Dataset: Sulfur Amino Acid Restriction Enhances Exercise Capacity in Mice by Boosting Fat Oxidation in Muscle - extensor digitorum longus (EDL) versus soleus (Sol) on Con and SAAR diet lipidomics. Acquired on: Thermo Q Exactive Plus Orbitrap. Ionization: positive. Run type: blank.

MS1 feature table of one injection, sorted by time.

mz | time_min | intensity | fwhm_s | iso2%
322.318 | 18.57 | 7.4e4 | 45 | -
615.945 | 18.57 | 7.1e4 | 77 | -
660.352 | 18.57 | 7.0e4 | 25 | -
528.410 | 18.57 | 5.3e4 | 14 | -
823.505 | 18.60 | 1.7e5 | 17 | -
505.497 | 18.60 | 1.4e5 | 14 | -
750.659 | 18.60 | 1.2e5 | 14 | -
311.313 | 18.60 | 8.5e4 | 156 | -
804.717 | 18.60 | 8.3e4 | 41 | -
490.300 | 18.60 | 7.4e4 | 8 | -
424.210 | 18.60 | 7.1e4 | 34 | -
903.819 | 18.60 | 6.6e4 | 21 | -
832.882 | 18.60 | 5.7e4 | 11 | -
430.258 | 18.62 | 7.6e4 | 11 | -
642.482 | 18.62 | 6.4e4 | 8 | -
698.665 | 18.64 | 1.6e5 | 14 | -
679.634 | 18.64 | 9.1e4 | 255 | -
647.643 | 18.64 | 7.1e4 | 11 | -
536.165 | 18.64 | 6.3e4 | 20 | -
488.321 | 18.64 | 5.6e4 | 18 | -
548.539 | 18.67 | 1.6e5 | 15 | -
613.595 | 18.67 | 1.0e5 | 8 | -
493.497 | 18.67 | 7.1e4 | 11 | -
531.513 | 18.67 | 6.1e4 | 8 | -
847.561 | 18.69 | 1.8e5 | 11 | -
612.592 | 18.69 | 1.5e5 | 17 | -
641.478 | 18.69 | 1.2e5 | 15 | -
708.721 | 18.69 | 9.1e4 | 13 | -
674.620 | 18.69 | 5.6e4 | 13 | -
796.738 | 18.71 | 8.6e4 | 27 | -
965.862 | 18.71 | 6.6e4 | 14 | -
864.764 | 18.71 | 6.1e4 | 15 | -
609.592 | 18.71 | 5.4e4 | 8 | -
726.659 | 18.74 | 2.4e5 | 17 | -
610.184 | 18.74 | 7.1e4 | 10 | -
904.692 | 18.74 | 6.3e4 | 22 | -
757.701 | 18.74 | 6.0e4 | 17 | -
536.539 | 18.76 | 1.2e5 | 15 | -
671.328 | 18.76 | 8.3e4 | 21 | -
283.282 | 18.76 | 7.8e4 | 97 | -
698.648 | 18.76 | 6.8e4 | 8 | -
712.678 | 18.78 | 1.0e5 | 15 | -
702.400 | 18.78 | 5.8e4 | 13 | -
840.519 | 18.81 | 2.3e5 | 10 | -
907.599 | 18.81 | 8.1e4 | 8 | -
284.294 | 18.81 | 7.2e4 | 115 | -
280.263 | 18.81 | 7.0e4 | 17 | -
462.264 | 18.81 | 6.8e4 | 10 | -
659.627 | 18.81 | 6.0e4 | 18 | -
842.475 | 18.83 | 2.3e5 | 11 | -
894.738 | 18.83 | 8.9e4 | 10 | -
772.613 | 18.83 | 8.4e4 | 96 | -
552.483 | 18.83 | 8.2e4 | 27 | -
532.348 | 18.83 | 7.7e4 | 8 | -
380.336 | 18.83 | 7.0e4 | 38 | -
626.608 | 18.83 | 6.8e4 | 11 | -
448.349 | 18.83 | 6.5e4 | 25 | -
289.292 | 18.83 | 6.2e4 | 8 | -
484.384 | 18.85 | 9.1e4 | 77 | -
519.513 | 18.85 | 8.4e4 | 11 | -
378.217 | 18.85 | 6.1e4 | 11 | -
574.555 | 18.88 | 8.9e4 | 17 | -
272.185 | 18.88 | 6.7e4 | 28 | -
655.493 | 18.90 | 1.2e5 | 15 | -
694.718 | 18.90 | 7.0e4 | 14 | -
516.427 | 18.90 | 6.9e4 | 13 | -
739.574 | 18.92 | 9.7e4 | 20 | -
791.342 | 18.92 | 6.7e4 | 14 | -
832.713 | 18.92 | 6.7e4 | 13 | -
392.227 | 18.92 | 6.1e4 | 21 | -
432.295 | 18.92 | 5.9e4 | 8 | -
576.373 | 18.92 | 5.6e4 | 15 | -
920.754 | 18.95 | 1.7e5 | 11 | -
386.341 | 18.95 | 8.0e4 | 32 | -
810.754 | 18.97 | 1.5e5 | 15 | -
666.462 | 18.97 | 7.7e4 | 20 | -
562.555 | 18.97 | 6.5e4 | 7 | -
866.780 | 18.99 | 1.2e5 | 10 | -
731.656 | 18.99 | 9.0e4 | 185 | -
671.342 | 18.99 | 8.5e4 | 14 | -
647.643 | 18.99 | 7.6e4 | 10 | -
252.167 | 18.99 | 7.4e4 | 98 | -
710.024 | 18.99 | 7.3e4 | 22 | -
851.536 | 19.02 | 1.5e5 | 11 | -
507.513 | 19.02 | 1.4e5 | 15 | -
946.770 | 19.02 | 1.3e5 | 11 | -
880.190 | 19.02 | 1.1e5 | 233 | -
719.620 | 19.02 | 1.0e5 | 136 | -
524.540 | 19.02 | 1.0e5 | 13 | -
823.756 | 19.02 | 8.7e4 | 31 | -
630.511 | 19.02 | 8.5e4 | 41 | -
660.352 | 19.02 | 7.9e4 | 15 | -
699.638 | 19.02 | 7.5e4 | 41 | -
446.310 | 19.02 | 6.5e4 | 24 | -
767.582 | 19.02 | 6.5e4 | 44 | -
837.771 | 19.04 | 9.3e4 | 14 | -
383.330 | 19.04 | 7.1e4 | 10 | -
536.165 | 19.04 | 6.9e4 | 18 | -
816.704 | 19.04 | 6.3e4 | 10 | -
860.665 | 19.04 | 6.2e4 | 11 | -
